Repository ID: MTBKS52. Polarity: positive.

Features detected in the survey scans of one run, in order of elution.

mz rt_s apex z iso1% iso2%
736.699 1010 2.7e1 - - -
561.529 1010 2.3e1 - - -
429.248 1010 2.1e1 - - -
538.176 1010 1.9e1 - - -
623.525 1010 1.7e1 - - -
492.445 1010 1.6e1 - - -
471.350 1010 1.5e1 - - -
124.092 1010 1.4e1 - - -
335.285 1010 1.1e1 - - -
536.173 1011 5.3e1 - - -
664.671 1011 4.5e1 - - -
661.635 1011 3.7e1 - - -
406.338 1011 3.7e1 - - -
656.614 1011 3.0e1 - - -
313.244 1011 2.9e1 - - -
399.316 1011 2.6e1 - - -
720.731 1011 2.3e1 - - -
585.517 1011 2.2e1 - - -
147.935 1011 1.0e1 - - -
652.677 1011 4.1e1 - - -
658.633 1011 3.8e1 - - -
539.532 1011 3.2e1 - - -
605.420 1011 2.9e1 - - -
612.639 1011 2.7e1 - - -
537.528 1011 2.4e1 - - -
498.505 1011 2.2e1 - - -
569.597 1011 2.1e1 - - -
541.133 1011 1.5e1 - - -
424.371 1011 1.2e1 - - -
554.570 1012 4.5e1 - - -
568.581 1012 4.5e1 - - -
638.659 1012 4.4e1 - - -
750.532 1012 2.6e1 - - -
438.380 1012 1.3e1 - - -
538.539 1012 4.8e1 - - -
676.672 1012 4.6e1 - - -
633.619 1012 4.4e1 - - -
704.696 1012 3.6e1 - - -
665.658 1012 3.4e1 - - -
670.625 1012 2.8e1 - - -
545.483 1012 2.4e1 - - -
770.731 1012 1.7e1 - - -
497.491 1012 1.4e1 - - -
764.730 1012 1.2e1 - - -
577.548 1013 3.7e1 - - -
628.582 1013 3.5e1 - - -
614.568 1013 2.8e1 - - -
571.496 1013 2.2e1 - - -
530.479 1013 1.5e1 - - -
500.518 1013 1.4e1 - - -
616.578 1013 4.5e1 - - -
645.599 1013 4.2e1 - - -
649.634 1013 4.1e1 - - -
663.654 1013 3.9e1 - - -
671.619 1013 3.7e1 - - -
535.498 1013 3.3e1 - - -
659.625 1013 3.3e1 - - -
443.342 1013 2.8e1 - - -
690.677 1014 4.5e1 - - -
637.647 1014 4.2e1 - - -
548.518 1014 3.5e1 - - -
686.640 1014 3.5e1 - - -
641.584 1014 3.4e1 - - -
429.325 1014 3.0e1 - - -
273.176 1014 2.5e1 - - -
380.334 1014 1.7e1 - - -
279.166 1014 1.5e1 - - -
366.330 1014 1.2e1 - - -
536.518 1014 4.2e1 - - -
601.541 1014 3.3e1 - - -
716.690 1014 3.2e1 - - -
627.573 1014 2.8e1 - - -
494.477 1014 2.2e1 - - -
111.019 1014 1.7e1 - - -
158.968 1014 1.1e1 - - -
603.560 1015 4.1e1 - - -
551.531 1015 3.3e1 - - -
547.504 1015 3.2e1 - - -
539.541 1015 2.7e1 - - -
102.093 1015 2.2e1 - - -
523.495 1015 2.2e1 - - -
519.468 1015 1.8e1 - - -
673.641 1015 2.9e1 - - -
583.605 1015 2.6e1 - - -
542.559 1015 2.1e1 - - -
105.957 1015 1.7e1 - - -
440.354 1015 1.6e1 - - -
774.703 1015 1.4e1 - - -
593.580 1016 5.1e1 - - -
662.646 1016 4.9e1 - - -
674.656 1016 4.6e1 - - -
587.530 1016 3.5e1 - - -
560.519 1016 3.0e1 - - -
738.697 1016 1.7e1 - - -
740.712 1016 1.5e1 - - -
733.738 1016 1.4e1 - - -
621.606 1016 5.0e1 - - -
579.565 1016 4.7e1 - - -
357.272 1016 4.5e1 - - -
524.520 1016 4.4e1 - - -
565.555 1016 3.5e1 - - -
668.613 1016 2.8e1 - - -
642.600 1016 2.7e1 - - -
597.621 1016 2.3e1 - - -
555.573 1016 2.1e1 - - -
750.744 1016 1.9e1 - - -
511.509 1016 1.9e1 - - -
470.477 1016 1.8e1 - - -
575.527 1017 3.5e1 - - -
708.686 1017 3.4e1 - - -
537.515 1017 3.0e1 - - -
217.108 1017 2.9e1 - - -
443.336 1017 2.5e1 - - -
570.597 1017 2.4e1 - - -
711.683 1017 1.6e1 - - -
650.647 1017 4.9e1 - - -
692.687 1017 4.2e1 - - -
658.620 1017 3.9e1 - - -
688.659 1017 3.7e1 - - -
615.553 1017 3.3e1 - - -
535.509 1017 3.1e1 - - -
629.567 1017 2.8e1 - - -
751.532 1017 2.1e1 - - -
509.497 1017 1.9e1 - - -
746.752 1017 1.3e1 - - -
833.671 1017 1.1e1 - - -
676.665 1018 5.3e1 - - -
649.643 1018 4.3e1 - - -
401.294 1018 4.2e1 - - -
601.551 1018 3.7e1 - - -
952.599 1018 2.5e1 - - -
729.671 1018 1.9e1 - - -
313.239 1018 3.3e1 - - -
611.640 1018 2.8e1 - - -
585.509 1018 2.2e1 - - -
498.499 1018 2.1e1 - - -
541.569 1018 1.0e1 - - -
590.568 1019 4.6e1 - - -
664.681 1019 4.3e1 - - -
539.532 1019 3.1e1 - - -
958.568 1019 3.1e1 - - -
645.614 1019 3.0e1 - - -
600.559 1019 2.8e1 - - -
445.323 1019 2.7e1 - - -
489.336 1019 1.3e1 - - -
303.309 1020 2.7e1 - - -
682.610 1020 2.2e1 - - -
175.151 1020 2.2e1 - - -
268.268 1020 2.1e1 - - -
284.189 1021 4.5e1 - - -
624.652 1021 4.3e1 - - -
229.207 1021 3.2e1 - - -
685.450 1021 3.2e1 - - -
581.583 1021 2.8e1 - - -
570.474 1021 2.1e1 - - -
653.684 1021 1.8e1 - - -
730.735 1021 2.1e1 - - -
975.555 1022 2.5e1 - - -
955.609 1022 4.9e1 - - -
588.554 1022 4.7e1 - - -
642.589 1022 3.9e1 - - -
698.650 1022 3.3e1 - - -
583.601 1022 3.2e1 - - -
557.487 1022 2.4e1 - - -
124.091 1022 1.5e1 - - -
955.628 1023 5.0e1 - - -
546.503 1023 3.3e1 - - -
572.508 1023 3.3e1 - - -
656.613 1023 3.2e1 - - -
703.670 1023 2.5e1 - - -
689.569 1023 2.1e1 - - -
149.029 1023 2.0e1 - - -
729.731 1023 1.6e1 - - -
335.287 1023 1.4e1 - - -
728.594 1023 1.0e1 - - -
603.565 1023 5.4e1 - - -
602.573 1023 5.2e1 - - -
631.592 1023 5.0e1 - - -
565.554 1023 4.1e1 - - -
487.370 1023 3.4e1 - - -
217.109 1023 3.2e1 - - -
526.429 1023 2.9e1 - - -
509.475 1023 2.5e1 - - -
570.607 1023 2.2e1 - - -
103.962 1023 2.1e1 - - -
651.533 1023 2.1e1 - - -
527.439 1023 1.6e1 - - -
893.495 1024 4.8e1 1 57 -
673.642 1024 4.1e1 - - -
567.566 1024 3.8e1 - - -
853.463 1024 3.3e1 - - -
573.496 1024 3.0e1 - - -
671.626 1024 2.9e1 - - -
569.588 1024 2.1e1 - - -
506.472 1024 1.9e1 - - -
795.561 1024 1.7e1 - - -
513.523 1024 1.3e1 - - -
591.570 1024 4.8e1 - - -
574.542 1024 4.4e1 - - -
672.647 1024 4.4e1 - - -
401.300 1024 3.3e1 - - -
655.583 1024 3.0e1 - - -
489.341 1024 2.8e1 - - -
273.176 1024 2.2e1 - - -
484.491 1024 2.2e1 - - -
541.561 1024 2.1e1 - - -
111.020 1024 1.4e1 - - -
526.544 1025 3.9e1 - - -
657.603 1025 3.8e1 - - -
313.237 1025 3.3e1 - - -
385.300 1025 3.3e1 - - -
611.627 1025 3.3e1 - - -
523.495 1025 3.1e1 - - -
521.489 1025 2.9e1 - - -
371.282 1025 2.9e1 - - -
541.549 1025 2.1e1 - - -
479.423 1025 1.7e1 - - -
490.431 1025 1.2e1 - - -
935.551 1025 1.2e1 - - -
704.685 1025 4.6e1 1 59 -
524.525 1025 4.5e1 - - -
575.532 1025 4.5e1 - - -
677.667 1025 3.8e1 - - -
561.522 1025 3.3e1 - - -
683.635 1025 3.3e1 - - -
627.565 1025 3.2e1 - - -
520.488 1025 2.7e1 - - -
556.597 1025 2.3e1 - - -
511.508 1025 2.0e1 - - -
854.485 1025 1.4e1 - - -
935.531 1025 1.3e1 - - -
663.648 1026 4.5e1 - - -
510.498 1026 4.1e1 - - -
714.673 1026 3.7e1 - - -
712.659 1026 3.1e1 1 71 -
558.499 1026 3.0e1 - - -
551.537 1026 4.4e1 - - -
548.517 1026 4.4e1 - - -
684.635 1026 4.2e1 - - -
532.482 1026 3.9e1 - - -
685.648 1026 3.0e1 - - -
542.567 1026 2.8e1 - - -
478.434 1026 1.9e1 - - -
420.327 1026 1.8e1 - - -
623.624 1027 5.3e1 - - -
357.266 1027 4.9e1 1 25 -
534.504 1027 3.3e1 - - -
735.713 1027 2.9e1 - - -
559.505 1027 2.9e1 - - -
494.475 1027 2.8e1 - - -
507.472 1027 2.5e1 - - -
503.426 1027 2.1e1 - - -
359.238 1027 1.9e1 - - -
733.726 1027 1.8e1 - - -
112.087 1027 1.8e1 - - -
616.587 1027 5.1e1 - - -
716.715 1027 3.7e1 - - -
391.293 1027 3.6e1 - - -
539.532 1027 3.5e1 - - -
443.335 1027 3.5e1 - - -
406.334 1027 3.3e1 - - -
561.514 1027 3.1e1 - - -
429.319 1027 3.1e1 - - -
525.519 1027 2.3e1 - - -
543.466 1027 2.2e1 - - -
335.277 1027 1.5e1 - - -
537.525 1028 4.2e1 - - -
710.688 1028 3.8e1 - - -
273.165 1028 2.7e1 - - -
725.686 1028 2.0e1 - - -
464.408 1028 1.5e1 - - -
158.971 1028 1.5e1 - - -
563.539 1028 3.3e1 - - -
679.702 1028 2.8e1 - - -
102.093 1028 2.3e1 - - -
519.464 1028 2.1e1 - - -
549.509 1029 4.2e1 - - -
146.985 1029 4.2e1 - - -
675.648 1029 3.5e1 - - -
217.113 1029 3.2e1 - - -
749.532 1029 2.9e1 - - -
619.434 1029 2.5e1 - - -
514.546 1029 2.1e1 - - -
467.434 1029 1.4e1 - - -
591.566 1029 5.2e1 - - -
419.318 1029 4.3e1 - - -
506.480 1029 2.6e1 - - -
739.687 1029 2.2e1 - - -
589.549 1030 4.9e1 - - -
628.571 1030 4.8e1 - - -
601.540 1030 4.6e1 - - -
572.515 1030 3.8e1 - - -
508.481 1030 3.4e1 - - -
523.502 1030 2.8e1 - - -
518.471 1030 2.6e1 - - -
482.403 1030 2.1e1 - - -
477.417 1030 2.0e1 - - -
105.957 1030 1.3e1 - - -
701.421 1030 5.0e1 - - -
656.604 1030 4.7e1 - - -
696.649 1030 3.8e1 - - -
399.320 1030 3.5e1 - - -
718.709 1031 4.6e1 - - -
844.641 1031 2.8e1 - - -
528.420 1031 2.2e1 - - -
597.519 1031 2.1e1 - - -
511.498 1031 2.0e1 - - -
804.575 1031 1.9e1 - - -
651.645 1032 5.0e1 - - -
570.596 1032 2.9e1 - - -
569.582 1032 2.6e1 - - -
420.336 1032 2.3e1 - - -
533.373 1032 2.0e1 - - -
723.531 1032 2.0e1 - - -
440.370 1032 1.9e1 - - -
694.720 1032 3.4e1 - - -
546.516 1032 2.8e1 - - -
498.505 1032 2.4e1 - - -
504.449 1032 1.6e1 - - -
714.664 1033 4.3e1 - - -
643.593 1033 4.1e1 - - -
709.733 1033 2.9e1 - - -
509.482 1033 2.5e1 - - -
420.322 1033 2.3e1 - - -
442.315 1033 1.7e1 - - -
682.654 1033 3.6e1 - - -
429.319 1033 3.0e1 - - -
520.476 1033 2.8e1 - - -
273.170 1033 2.8e1 - - -
525.528 1033 2.7e1 - - -
265.969 1033 2.5e1 - - -
686.218 1033 2.1e1 - - -
514.534 1033 2.1e1 - - -
488.386 1033 1.9e1 - - -
565.545 1034 5.0e1 - - -
595.607 1034 4.7e1 - - -
551.526 1034 4.4e1 - - -
506.464 1034 3.5e1 - - -
512.521 1034 3.3e1 - - -
385.299 1034 3.2e1 - - -
556.585 1034 3.0e1 - - -
313.236 1034 2.5e1 - - -
507.475 1034 1.8e1 - - -
495.471 1034 1.7e1 - - -
481.455 1034 1.4e1 - - -
588.553 1034 5.1e1 - - -
700.662 1034 5.0e1 - - -
615.559 1034 4.4e1 - - -
724.696 1034 3.6e1 - - -
558.493 1034 3.4e1 - - -
613.539 1034 3.2e1 - - -
559.500 1034 3.0e1 - - -
473.357 1034 2.9e1 - - -
762.757 1034 2.3e1 - - -
541.442 1034 1.7e1 - - -
784.704 1034 1.7e1 - - -
443.341 1035 4.6e1 - - -
587.527 1035 4.3e1 - - -
669.600 1035 3.5e1 - - -
401.294 1035 4.8e1 - - -
708.714 1035 4.3e1 - - -
511.517 1035 2.0e1 - - -
699.226 1035 1.8e1 - - -
772.721 1035 1.7e1 - - -
327.250 1035 1.6e1 - - -
515.434 1035 1.4e1 - - -
603.562 1036 5.2e1 - - -
553.547 1036 5.1e1 - - -
563.536 1036 4.3e1 - - -
675.639 1036 4.3e1 - - -
419.323 1036 4.2e1 - - -
313.245 1036 2.1e1 - - -
457.338 1036 1.7e1 - - -
847.679 1036 1.3e1 - - -
645.601 1036 5.2e1 - - -
642.591 1036 4.7e1 - - -
627.568 1036 3.6e1 - - -
641.583 1036 3.5e1 - - -
533.483 1036 3.5e1 - - -
555.570 1036 3.2e1 - - -
508.483 1036 3.1e1 - - -
653.575 1036 3.0e1 - - -
519.463 1036 2.6e1 - - -
738.729 1036 2.3e1 - - -
684.208 1036 2.2e1 - - -
111.021 1036 1.4e1 - - -
399.311 1037 3.3e1 - - -
129.993 1037 2.2e1 - - -
778.779 1037 1.3e1 - - -
510.500 1037 3.9e1 - - -
484.388 1037 2.7e1 - - -
543.462 1037 2.7e1 - - -
380.343 1037 1.7e1 - - -
414.279 1037 1.1e1 - - -
645.617 1038 4.7e1 - - -
615.548 1038 4.2e1 - - -
744.707 1038 3.8e1 - - -
679.673 1038 3.4e1 - - -
598.627 1038 3.0e1 - - -
539.546 1038 2.9e1 - - -
